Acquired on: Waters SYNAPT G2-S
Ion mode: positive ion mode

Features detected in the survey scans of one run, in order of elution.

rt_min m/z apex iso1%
12.40 368.425 4.7e2 -
12.40 708.812 3.8e2 -
12.40 724.777 3.7e2 -
12.40 204.125 3.6e2 -
12.40 130.160 3.1e2 -
12.40 175.099 2.6e2 -
12.40 765.488 2.2e2 -
12.46 125.108 1.3e3 -
12.46 162.103 9.6e2 -
12.46 326.378 8.9e2 -
12.46 114.092 5.3e2 -
12.46 421.234 4.7e2 -
12.46 153.115 4.6e2 -
12.46 180.113 4.5e2 -
12.46 287.148 4.3e2 -
12.46 588.806 2.8e2 -
12.46 205.144 2.8e2 -
12.54 840.653 1.4e3 -
12.54 818.668 6.5e2 -
12.54 698.488 5.7e2 131
12.54 846.698 3.9e2 -
12.54 621.272 2.9e2 -
12.54 332.213 2.4e2 -
12.54 308.208 2.3e2 -
12.60 187.095 6.6e2 -
12.60 178.135 5.1e2 -
12.60 259.115 4.9e2 -
12.60 377.209 4.6e2 -
12.60 149.083 4.6e2 -
12.60 360.363 4.5e2 -
12.60 398.242 4.1e2 -
12.60 148.113 4.0e2 -
12.60 135.093 3.8e2 -
12.60 305.158 3.6e2 -
12.60 192.140 3.4e2 -
12.60 706.470 2.5e2 -
12.68 122.097 1.5e3 -
12.68 189.052 4.4e2 -
12.68 147.092 4.2e2 -
12.68 178.160 3.9e2 -
12.68 220.112 3.8e2 -
12.68 305.154 3.8e2 -
12.68 350.264 3.8e2 -
12.68 377.124 3.7e2 -
12.68 733.533 3.5e2 -
12.68 317.137 3.0e2 -
12.68 118.066 2.9e2 -
12.68 303.140 2.8e2 -
12.68 228.231 2.7e2 -
12.74 685.202 3.8e3 -
12.74 705.131 3.5e3 70
12.74 686.200 2.8e3 56
12.74 233.078 1.2e3 -
12.74 761.566 1.0e3 48
12.74 331.209 8.9e2 -
12.74 290.074 7.8e2 -
12.74 333.095 7.0e2 -
12.74 329.192 4.9e2 -
12.74 151.124 4.8e2 -
12.74 318.125 4.5e2 -
12.74 166.136 4.3e2 -
12.74 153.103 3.9e2 -
12.74 478.841 3.8e2 -
12.74 489.194 3.2e2 -
12.74 177.139 2.6e2 -
12.79 199.181 1.3e3 -
12.79 138.103 1.2e3 -
12.79 243.121 1.1e3 -
12.79 150.103 8.1e2 -
12.79 787.578 7.3e2 56
12.79 274.170 6.4e2 -
12.79 745.592 5.8e2 -
12.79 705.503 5.1e2 -
12.79 333.151 3.9e2 -
12.79 333.335 3.5e2 -
12.79 376.259 2.8e2 -
12.79 243.085 2.3e2 -
12.87 787.589 5.6e2 -
12.87 231.120 5.0e2 -
12.87 167.080 4.3e2 -
12.87 152.082 3.8e2 -
12.87 214.253 3.1e2 -
12.87 307.187 3.0e2 -
12.87 163.123 2.4e2 -
12.93 685.434 3.7e3 -
12.93 663.454 2.1e3 -
12.93 279.093 1.6e3 -
12.93 381.112 7.2e2 -
12.93 727.509 5.0e2 -
12.93 329.229 3.9e2 -
12.93 725.027 3.8e2 -
12.93 395.239 3.8e2 -
13.01 332.331 1.2e3 -
13.01 152.119 8.5e2 -
13.01 354.285 8.4e2 -
13.01 123.942 6.3e2 -
13.01 175.132 6.0e2 -
13.01 161.108 3.6e2 -
13.01 395.892 2.9e2 -
13.01 790.638 2.4e2 -
13.01 400.218 2.3e2 -
13.01 375.250 2.1e2 -
13.07 125.083 3.3e3 -
13.07 257.136 1.5e3 -
13.07 114.894 4.6e2 -
13.07 264.844 4.6e2 -
13.07 421.151 4.6e2 -
13.07 178.161 2.3e2 -
13.15 102.129 3.2e3 -
13.15 216.923 1.3e3 -
13.15 139.915 6.8e2 -
13.15 250.868 6.4e2 -
13.15 520.820 6.1e2 -
13.15 612.176 6.1e2 -
13.15 449.199 4.9e2 -
13.15 252.876 4.3e2 -
13.15 218.920 4.2e2 -
13.15 719.525 3.9e2 -
13.15 411.863 3.7e2 -
13.15 369.297 3.5e2 -
13.15 199.095 3.2e2 -
13.15 273.131 3.2e2 -
13.15 259.095 2.5e2 -
13.21 128.144 3.2e3 -
13.21 483.178 3.1e3 15
13.21 232.897 2.1e3 -
13.21 598.833 1.6e3 -
13.21 436.859 1.4e3 -
13.21 368.871 1.3e3 -
13.21 352.898 1.2e3 -
13.21 190.912 1.1e3 -
13.21 112.896 1.1e3 -
13.21 478.834 1.1e3 -
13.21 326.886 1.0e3 -
13.21 248.871 9.6e2 -
13.21 410.851 9.0e2 -
13.21 572.833 8.0e2 -
13.21 234.895 7.9e2 -
13.21 479.849 7.5e2 -
13.21 384.846 7.3e2 -
13.21 656.794 7.1e2 -
13.21 438.856 6.8e2 -
13.21 452.831 6.4e2 -
13.21 243.942 6.1e2 -
13.21 415.152 6.0e2 -
13.21 354.894 5.4e2 -
13.21 588.805 5.3e2 -
13.21 149.108 5.2e2 -
13.21 275.889 5.2e2 -
13.21 683.807 5.2e2 -
13.21 845.699 5.1e2 -
13.21 445.221 5.0e2 -
13.21 380.899 4.7e2 -
13.21 422.881 4.5e2 -
13.21 740.756 4.4e2 -
13.21 249.049 4.3e2 -
13.21 698.775 4.1e2 -
13.21 454.831 4.0e2 -
13.21 386.841 4.0e2 -
13.21 829.721 3.2e2 -
13.21 279.196 2.9e2 -
13.27 103.956 3.7e3 -
13.27 106.951 3.1e3 -
13.27 394.874 2.9e3 -
13.27 718.837 2.9e3 -
13.27 194.118 2.8e3 -
13.27 122.925 2.8e3 -
13.27 582.863 2.8e3 -
13.27 174.938 2.6e3 -
13.27 514.874 2.6e3 -
13.27 650.848 2.6e3 -
13.27 105.954 2.2e3 -
13.27 734.810 2.0e3 34
13.27 144.983 2.0e3 -
13.27 634.874 2.0e3 -
13.27 666.822 1.9e3 -
13.27 802.796 1.8e3 -
13.27 530.847 1.7e3 -
13.27 310.913 1.5e3 -
13.27 274.873 1.3e3 -
13.27 838.832 1.3e3 -
13.27 750.783 1.3e3 -
13.27 294.939 1.2e3 -
13.27 640.821 1.0e3 -
13.27 244.925 1.0e3 -
13.27 146.981 1.0e3 -
13.27 766.759 7.9e2 -
13.27 803.811 7.0e2 -
13.27 448.885 6.7e2 -
13.27 260.898 6.5e2 -
13.27 177.115 6.3e2 -
13.27 107.968 5.8e2 -
13.27 292.072 4.4e2 -
13.27 758.218 3.6e2 -
13.27 399.307 3.0e2 -
13.35 371.163 3.9e3 -
13.35 189.114 3.1e3 -
13.35 121.040 1.0e3 -
13.48 184.885 3.8e3 16
13.48 156.891 2.5e3 -
